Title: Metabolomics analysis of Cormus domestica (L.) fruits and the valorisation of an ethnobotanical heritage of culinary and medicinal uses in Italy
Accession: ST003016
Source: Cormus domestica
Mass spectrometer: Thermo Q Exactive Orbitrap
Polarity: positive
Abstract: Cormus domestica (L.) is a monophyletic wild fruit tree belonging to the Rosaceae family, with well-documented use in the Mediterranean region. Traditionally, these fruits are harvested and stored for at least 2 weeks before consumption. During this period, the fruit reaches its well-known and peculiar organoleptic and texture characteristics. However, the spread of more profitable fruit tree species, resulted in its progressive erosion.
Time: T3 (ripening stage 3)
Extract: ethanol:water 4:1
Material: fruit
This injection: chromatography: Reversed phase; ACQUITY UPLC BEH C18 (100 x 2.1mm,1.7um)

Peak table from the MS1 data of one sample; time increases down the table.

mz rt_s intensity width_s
487.2144 371 2.1e6 3
129.0908 371 2.8e6 4
403.2299 372 3.7e6 3
267.1200 372 2.4e6 5
381.2479 372 1.4e6 3
387.1985 372 1.3e6 4
397.2193 372 1.1e6 3
297.1671 372 1.1e6 5
195.1378 372 6.3e6 3
258.2062 372 3.9e6 3
213.1483 372 3.9e6 3
230.1748 372 3.3e6 3
167.1065 372 2.3e6 8
493.1336 372 1.4e6 3
311.1462 373 5.7e6 4
252.1803 373 9.8e5 3
257.1356 373 5.9e6 3
134.9963 373 5.6e6 73
253.1407 373 3.4e6 8
195.0987 373 1.5e6 4
235.1536 373 1.4e6 3
334.2221 373 1.3e6 5
280.2117 373 1.1e6 3
145.0857 373 1.0e6 3
211.0937 373 6.6e6 5
323.1462 373 2.6e6 4
283.1877 373 1.2e6 4
217.1432 374 2.0e6 4
279.1565 374 1.8e6 9
128.9795 374 1.0e6 133
269.1357 374 9.6e5 4
349.1255 374 1.1e6 3
203.1275 374 1.0e6 4
173.9847 374 2.7e6 4
191.1428 374 2.3e6 5
287.1463 375 4.9e6 3
441.3430 375 4.2e6 3
229.1406 375 2.3e6 3
403.7393 375 1.2e6 2
115.0387 375 1.2e6 2
295.1878 375 9.3e5 3
207.0987 375 9.3e5 9
401.2142 375 1.2e6 5
282.1909 375 9.7e5 3
277.1408 376 1.0e6 4
249.1095 376 3.2e6 3
169.0857 376 3.1e6 4
125.9861 376 2.0e6 46
337.1618 376 1.7e6 4
90.9765 376 1.2e6 12
135.1166 376 2.9e6 3
251.1251 376 2.4e6 9
350.2170 376 2.3e6 3
227.1277 376 2.1e6 4
378.2359 376 1.9e6 2
171.1377 376 1.6e6 3
371.1464 376 1.4e6 2
356.2539 376 1.2e6 3
484.3303 377 2.3e6 2
487.2145 377 2.1e6 3
407.7920 377 4.0e6 2
173.9846 377 2.7e6 3
417.1727 377 1.8e6 3
143.0336 377 1.2e6 5
233.1145 377 1.1e6 2
396.8011 378 7.4e6 3
306.2425 378 4.3e6 3
724.5689 378 3.4e6 5
255.1586 378 9.0e5 20
77.9413 378 3.1e6 1
78.0536 378 1.4e6 2
308.5681 378 9.0e5 3
75.4993 378 3.4e6 3
698.4849 378 2.4e6 3
393.2259 378 1.7e6 4
75.6114 378 1.6e6 1
352.2387 378 9.8e5 3
372.2138 379 5.9e6 3
77.9427 379 5.5e6 3
75.5002 379 5.3e6 2
368.2189 379 4.5e6 3
77.9414 379 3.9e6 4
373.2136 379 3.8e6 3
717.4666 379 3.5e6 3
75.4989 379 3.4e6 2
114.0912 379 2.5e6 3
85.0636 379 2.3e6 3
370.7163 379 2.0e6 4
78.0542 379 2.0e6 3
369.2164 379 2.0e6 3
382.7282 379 1.6e6 3
769.4804 379 1.5e6 3
763.4627 379 1.4e6 3
366.7135 379 1.8e6 3
696.5375 379 6.0e6 3
375.2410 379 1.1e6 3
75.6104 379 1.0e6 3
78.0527 380 1.3e6 4
195.1018 380 1.1e6 3
213.1119 380 3.9e6 3
159.1166 380 3.1e6 6
167.1036 380 1.7e6 2
235.0937 380 4.8e6 3
396.2348 380 2.1e6 5
230.1384 380 1.9e6 3
217.1196 380 1.9e6 6
167.0225 380 1.3e6 45
177.1271 381 2.5e6 6
115.0388 381 1.1e6 7
425.7522 381 8.9e5 2
325.2271 381 4.7e6 3
332.2582 381 1.6e6 3
143.0336 381 1.1e6 6
157.1221 382 9.7e5 12
195.0986 382 1.2e6 14
436.2172 382 2.3e6 3
441.1726 383 3.6e6 3
281.1720 383 2.1e6 3
295.1514 383 6.9e6 3
233.1144 383 1.6e6 3
318.2272 383 1.0e6 3
211.1328 383 1.6e6 4
337.1617 384 1.4e6 6
143.0335 384 1.1e6 1
325.1618 385 1.3e6 14
209.0780 385 1.9e6 6
209.1143 385 3.5e6 4
281.1357 385 1.9e6 3
213.1455 385 1.3e6 3
140.0680 385 1.1e6 13
173.9846 386 3.0e6 8
487.2144 386 1.1e6 5
329.2430 386 1.5e6 3
397.1828 386 1.2e6 12
433.2039 386 9.2e5 3
369.1880 386 2.1e6 12
207.0987 386 1.1e6 10
311.1462 387 3.0e6 3
244.2268 387 1.0e6 9
334.2220 387 9.4e5 3
293.1356 387 3.6e6 5
339.1411 387 2.6e6 5
323.1462 387 3.1e6 3
143.0336 388 1.1e6 8
115.0388 388 1.1e6 6
249.1457 388 9.7e5 4
203.1274 388 9.2e5 4
301.1623 388 9.0e5 10
123.0802 388 8.8e6 4
518.8904 388 7.9e6 3
529.8813 388 6.8e6 3
399.1985 388 4.9e6 3
540.8723 388 2.8e6 3
211.0936 388 2.6e6 4
215.1639 388 2.0e6 3
181.1221 388 1.8e6 4
346.2628 388 1.3e6 3
287.1018 388 9.6e5 4
609.2300 389 9.9e5 3
453.3430 389 7.8e6 3
464.3341 389 6.8e6 3
227.1275 389 5.6e6 4
441.1727 389 1.7e6 3
239.1612 389 1.2e6 7
297.1672 389 1.2e6 6
385.1829 389 1.1e6 13
175.9762 389 9.6e5 17
367.1723 389 9.2e5 13
249.1095 390 3.2e6 4
173.9847 390 2.8e6 3
281.1721 390 1.9e6 5
153.1272 390 4.6e6 4
283.1877 390 1.0e6 4
387.1986 390 9.4e5 6
353.1931 390 9.4e5 6
327.1411 391 1.8e6 4
211.1328 391 9.3e5 16
129.0520 392 3.8e6 13
173.9846 392 2.9e6 2
141.9584 392 2.4e6 17
118.0860 392 1.9e6 15
90.9765 393 1.3e6 15
265.0228 393 1.9e6 15
143.0336 393 9.7e5 10
159.0802 394 3.0e6 3
173.9846 394 2.8e6 6
241.2033 394 2.4e6 3
346.2221 394 1.4e6 3
115.0388 394 1.1e6 10
293.1720 394 9.8e5 12
330.2271 394 9.2e5 3
323.1462 394 6.7e6 2
318.1909 394 1.5e6 3
381.1879 394 1.5e6 9
295.1514 395 4.5e6 2
576.4089 395 3.1e6 2
307.1513 395 2.3e6 4
213.1456 395 1.8e6 2
355.1724 395 1.3e6 3
302.1960 395 1.2e6 3
554.4271 395 1.2e6 3
267.1200 395 1.0e6 7
247.0624 395 5.1e6 3
215.1126 395 1.6e6 3
267.1588 395 1.1e6 4
277.7172 395 9.1e5 3
255.0565 395 7.8e6 3
377.2208 395 5.3e6 2
259.0524 395 2.8e6 3
263.1163 395 7.0e6 3
249.1007 395 3.1e6 2
254.0570 395 2.3e6 3
247.1388 395 2.1e6 3
239.1764 395 1.8e6 2
278.0809 395 1.4e6 3
361.2431 395 1.4e6 2
401.1871 395 1.3e6 2
147.1377 396 1.2e6 3
393.1929 396 1.1e6 2
256.0547 396 8.9e5 3
144.1381 396 8.9e5 5
424.7613 396 5.8e6 3
430.2559 396 2.2e6 3
409.2820 396 1.2e6 2
360.2884 396 1.1e6 3
388.2946 396 1.1e6 2
428.7562 397 7.9e6 3
441.1727 397 4.7e6 3
99.1990 397 3.1e6 3
88.0635 397 2.6e6 3
88.0652 397 2.5e6 3
427.2577 397 2.4e6 3
423.2565 397 2.4e6 3
830.5509 397 2.3e6 3
810.6250 397 2.3e6 3
419.3292 397 2.1e6 3
439.2690 397 1.3e6 3
90.6191 397 1.3e6 3
90.6173 397 1.2e6 4
88.1767 397 1.2e6 3
99.3244 397 1.2e6 3
88.1750 397 1.1e6 3
387.7877 397 9.4e5 2
153.1271 397 5.3e6 3
90.5059 397 3.1e6 4
90.5076 397 2.8e6 3
811.5692 397 2.3e6 2
882.5635 397 1.1e6 3
114.0912 397 1.1e6 88
398.7876 397 9.3e5 3
419.7857 397 4.8e6 4
429.7556 397 4.4e6 3
436.2169 397 3.7e6 3
244.2268 397 9.0e5 2
809.6217 398 4.7e6 3
430.3215 398 1.4e6 5
431.7827 398 1.1e6 3
575.4323 398 4.1e6 3
452.7762 398 2.6e6 5
426.7710 398 1.3e6 4
383.9568 398 1.6e6 3
449.7677 399 2.1e6 4
837.6524 399 1.8e6 5
141.1271 399 1.1e6 3
299.1099 399 2.4e6 3
353.1450 399 2.2e6 3
209.1533 399 3.6e6 3
231.1352 399 1.9e6 3
191.1428 399 1.6e6 3
169.1222 399 1.2e6 4
340.2592 399 1.1e6 3
277.1281 399 9.2e5 2
137.1323 399 9.0e5 3
145.0493 400 6.3e6 13
509.8851 400 4.1e6 3
301.1625 400 2.9e6 3
520.8759 400 3.6e6 3
355.1723 400 1.6e6 3
237.1845 400 1.0e6 3
165.0909 400 9.3e5 4
134.9963 400 5.5e6 15
295.1877 400 1.8e6 3
269.1356 400 1.8e6 4
213.1483 400 1.4e6 3
197.1141 400 1.1e6 6
327.1776 400 9.9e5 9
281.1357 400 9.0e5 4
207.1351 401 4.3e6 3
253.1406 401 3.5e6 3
211.0935 401 1.3e6 5
185.1533 401 1.9e6 3
167.1428 401 1.8e6 3
263.1251 401 1.2e6 5
237.1093 401 1.0e6 4
321.1669 401 9.3e5 10
293.1720 403 9.1e5 9
367.1723 403 9.4e5 10
339.1411 403 1.5e6 3
293.1356 404 3.1e6 5
373.1466 404 1.1e6 3
318.1908 404 9.7e5 3
127.0388 404 8.0e6 139
129.0520 404 3.9e6 10
323.1462 404 3.2e6 3
325.1618 404 1.4e6 6
115.0388 404 9.7e5 7
331.2087 405 1.9e6 8
351.1774 405 9.8e5 10
327.1411 405 5.6e6 5
279.1564 405 2.4e6 3
350.2169 405 9.0e5 5
173.9847 406 3.1e6 8
311.1462 406 2.2e6 5
642.9654 406 1.3e6 3
653.9564 406 1.1e6 3
436.3066 406 1.1e6 3
631.9745 407 1.6e6 3
421.6518 407 1.1e6 3
337.1618 407 1.0e6 4
140.0680 407 1.0e6 9
207.1352 407 7.5e6 3
167.1428 408 2.9e6 3
185.1534 408 2.6e6 3
173.9847 408 3.0e6 2
141.9584 408 2.5e6 14
577.4181 408 2.5e6 3
377.9538 408 1.8e6 3
236.1674 408 1.1e6 35
566.4271 408 2.7e6 3
239.1613 408 2.1e6 3
381.1879 408 1.6e6 10
385.2810 408 1.3e6 3
392.6084 408 1.2e6 2
277.1408 409 3.7e6 3
367.1360 409 2.7e6 2
195.0988 409 3.2e6 4
155.1064 409 3.2e6 5
158.1537 409 2.2e6 4
453.2090 409 1.1e6 3
137.0959 409 1.5e6 6
295.1515 410 5.1e6 3
320.2582 410 1.7e6 3
689.4932 410 1.0e6 2
334.2590 410 2.0e6 3
255.1588 410 1.7e6 4
475.8715 410 1.7e6 5
486.2980 410 2.8e6 3
484.2996 411 7.5e6 3
480.3025 411 6.3e6 3
481.3032 411 4.1e6 2
509.3191 411 2.8e6 4
486.8631 411 2.1e6 5
79.0752 411 1.9e6 5
506.3107 411 1.8e6 3
332.2581 411 1.8e6 3
922.7057 411 1.6e6 3
479.8010 411 1.6e6 3
113.3345 411 1.4e6 3
103.0726 411 1.3e6 3
483.7994 411 1.1e6 3
241.1433 411 9.4e5 5
103.0704 411 1.5e6 3
950.7367 411 1.4e6 4
483.3121 411 9.6e5 5
74.0599 412 1.1e6 173
173.9847 412 2.8e6 2
323.1463 413 1.2e6 4
327.1412 413 1.6e6 3
315.1778 413 1.0e6 6
145.0493 413 6.0e6 133
143.0336 413 1.0e6 11
173.9847 414 3.0e6 2
221.1144 414 1.1e6 4
193.1196 414 4.8e6 3
153.1272 414 3.5e6 3
263.1615 415 1.6e6 4
223.1689 415 1.3e6 3
415.6483 416 1.5e6 3
622.9692 416 1.3e6 3
430.3030 416 1.3e6 3
422.9756 416 1.2e6 3
633.9600 416 1.1e6 3
115.0388 416 9.0e5 4
157.1221 416 1.0e6 5
225.1093 417 5.1e6 3
181.1221 417 2.8e6 3
239.1613 417 1.8e6 3
313.1618 417 1.7e6 5
203.1038 417 1.6e6 3
171.1377 417 1.3e6 7
173.9847 417 3.3e6 3
277.1408 417 2.8e6 4
241.1769 417 1.8e6 3
237.1484 417 1.7e6 4
162.9914 417 1.3e6 7
385.1828 418 1.8e6 4
140.0680 418 1.0e6 8
325.1619 418 1.3e6 10
263.1251 418 9.7e5 3
143.0336 419 9.1e5 5
